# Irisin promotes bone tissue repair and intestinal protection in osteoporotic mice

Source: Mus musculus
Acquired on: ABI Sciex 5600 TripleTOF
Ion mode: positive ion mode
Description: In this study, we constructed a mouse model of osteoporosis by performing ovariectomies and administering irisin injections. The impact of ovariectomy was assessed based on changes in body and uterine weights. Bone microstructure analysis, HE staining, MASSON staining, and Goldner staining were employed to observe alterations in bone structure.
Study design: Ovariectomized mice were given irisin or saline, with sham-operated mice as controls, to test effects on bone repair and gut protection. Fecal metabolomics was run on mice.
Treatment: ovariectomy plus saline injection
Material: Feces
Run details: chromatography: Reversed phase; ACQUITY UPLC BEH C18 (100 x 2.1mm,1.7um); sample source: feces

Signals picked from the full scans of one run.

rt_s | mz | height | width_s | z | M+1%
456 | 129.0911 | 9.4e5 | 25 | - | -
456 | 809.5865 | 9.1e5 | 16 | - | -
456 | 191.1795 | 7.3e5 | 16 | - | -
456 | 231.6538 | 6.9e5 | 10 | - | -
457 | 149.1325 | 1.6e6 | 20 | - | -
457 | 195.1743 | 1.3e6 | 9 | - | -
457 | 209.1901 | 1.0e6 | 7 | - | -
457 | 439.3209 | 1.0e6 | 11 | - | -
457 | 627.5349 | 8.5e5 | 169 | 1 | 42
457 | 241.2163 | 6.9e5 | 10 | - | -
457 | 427.3211 | 6.9e5 | 7 | - | -
458 | 614.3667 | 1.1e6 | 9 | 1 | 35
458 | 568.4569 | 8.1e5 | 6 | - | -
458 | 407.3311 | 7.5e5 | 11 | - | -
458 | 425.3417 | 3.8e6 | 9 | 1 | 35
458 | 286.2741 | 1.1e6 | 9 | - | -
460 | 409.3466 | 7.1e6 | 8 | 1 | 31
460 | 375.2896 | 2.5e6 | 8 | 1 | 27
460 | 502.3267 | 2.2e6 | 11 | 1 | 30
460 | 391.3359 | 1.2e6 | 8 | 1 | 33
460 | 303.7008 | 9.4e5 | 8 | 2 | 33
460 | 452.3134 | 2.1e6 | 10 | 1 | 29
461 | 398.4357 | 2.4e6 | 6 | 1 | 31
461 | 110.5219 | 1.0e6 | 9 | - | -
462 | 456.4048 | 9.2e5 | 6 | - | -
463 | 280.1627 | 1.3e6 | 45 | - | -
463 | 510.3920 | 1.4e6 | 36 | 1 | 31
465 | 110.5219 | 1.1e6 | 4 | - | -
465 | 196.1114 | 1.4e6 | 6 | - | -
465 | 261.2215 | 1.3e6 | 9 | - | -
465 | 335.2582 | 9.2e5 | 6 | - | -
465 | 204.0977 | 8.1e5 | 7 | - | -
465 | 112.5198 | 7.2e5 | 7 | - | -
466 | 371.2946 | 1.9e6 | 7 | 1 | 26
466 | 216.6248 | 9.0e5 | 8 | - | -
467 | 628.3825 | 2.3e6 | 11 | 1 | 31
467 | 109.5218 | 7.7e5 | 52 | - | -
469 | 457.3680 | 2.4e6 | 5 | 1 | 28
469 | 102.5358 | 1.3e6 | 40 | - | -
470 | 512.3716 | 1.2e6 | 18 | - | -
472 | 309.2425 | 1.0e6 | 6 | - | -
472 | 307.3158 | 7.2e5 | 21 | - | -
473 | 281.2477 | 5.2e6 | 8 | 1 | 18
473 | 210.1328 | 2.5e6 | 7 | 2 | 21
473 | 382.4411 | 2.1e6 | 5 | 1 | 25
473 | 321.2402 | 1.9e6 | 7 | 1 | 17
473 | 200.2010 | 1.2e6 | 13 | - | -
473 | 327.2532 | 7.5e5 | 9 | - | -
473 | 396.2047 | 7.3e5 | 7 | - | -
473 | 253.2527 | 1.6e6 | 8 | 1 | 18
473 | 263.2371 | 1.5e6 | 11 | 1 | 27
473 | 394.2040 | 7.1e5 | 8 | - | -
479 | 221.1901 | 2.7e6 | 141 | 1 | 15
479 | 455.3343 | 2.0e6 | 6 | 1 | 26
480 | 217.1952 | 2.0e6 | 7 | 1 | 15
480 | 310.7085 | 1.9e6 | 7 | 2 | 43
480 | 207.1744 | 1.7e6 | 10 | - | -
480 | 405.3518 | 1.7e6 | 6 | 1 | 33
480 | 383.3309 | 1.4e6 | 6 | 1 | 30
480 | 289.1386 | 1.3e6 | 11 | 2 | 39
480 | 189.1638 | 1.2e6 | 8 | - | -
480 | 459.3835 | 1.1e6 | 6 | 1 | 36
480 | 504.3057 | 9.9e5 | 9 | - | -
480 | 247.2058 | 9.6e5 | 6 | - | -
480 | 205.1588 | 8.3e5 | 11 | - | -
480 | 318.6948 | 7.7e5 | 7 | 2 | 58
480 | 233.1901 | 7.5e5 | 9 | - | -
480 | 361.2222 | 1.8e6 | 13 | 1 | 17
480 | 281.1525 | 1.6e6 | 9 | 2 | 24
480 | 448.2908 | 1.4e6 | 11 | - | -
480 | 341.3048 | 1.3e6 | 12 | - | -
480 | 139.0025 | 9.4e5 | 6 | - | -
480 | 502.3384 | 8.0e5 | 12 | - | -
481 | 329.1596 | 4.0e6 | 8 | 1 | 16
481 | 273.0969 | 8.2e5 | 8 | - | -
482 | 461.3630 | 1.1e6 | 11 | 1 | 37
482 | 340.2846 | 8.0e5 | 8 | - | -
485 | 110.5219 | 1.1e6 | 9 | - | -
485 | 387.2743 | 7.0e5 | 4 | - | -
485 | 548.3712 | 1.5e6 | 18 | 1 | 33
487 | 329.2687 | 4.9e6 | 7 | 1 | 23
487 | 311.2581 | 2.1e6 | 9 | 1 | 19
487 | 204.6247 | 1.8e6 | 8 | 2 | 19
487 | 237.2214 | 1.6e6 | 11 | - | -
488 | 165.0910 | 2.6e6 | 9 | 1 | 9
489 | 485.2899 | 7.8e5 | 6 | - | -
490 | 267.7646 | 9.6e5 | 6 | - | -
490 | 695.3073 | 2.1e6 | 6 | 1 | 35
490 | 417.3364 | 1.8e6 | 6 | 1 | 29
490 | 460.4149 | 8.9e5 | 10 | - | -
490 | 87.5112 | 8.2e5 | 55 | - | -
491 | 403.2845 | 2.2e6 | 7 | 1 | 24
492 | 284.1520 | 1.8e6 | 6 | 2 | 48
492 | 567.2967 | 8.6e5 | 6 | 1 | 34
492 | 457.3310 | 4.6e6 | 6 | 1 | 33
492 | 177.1638 | 4.3e6 | 6 | 1 | 14
493 | 385.3467 | 1.0e6 | 16 | 1 | 35
493 | 110.5220 | 9.2e5 | 16 | - | -
494 | 280.2638 | 7.2e6 | 7 | 1 | 18
494 | 482.3607 | 3.8e6 | 23 | 1 | 27
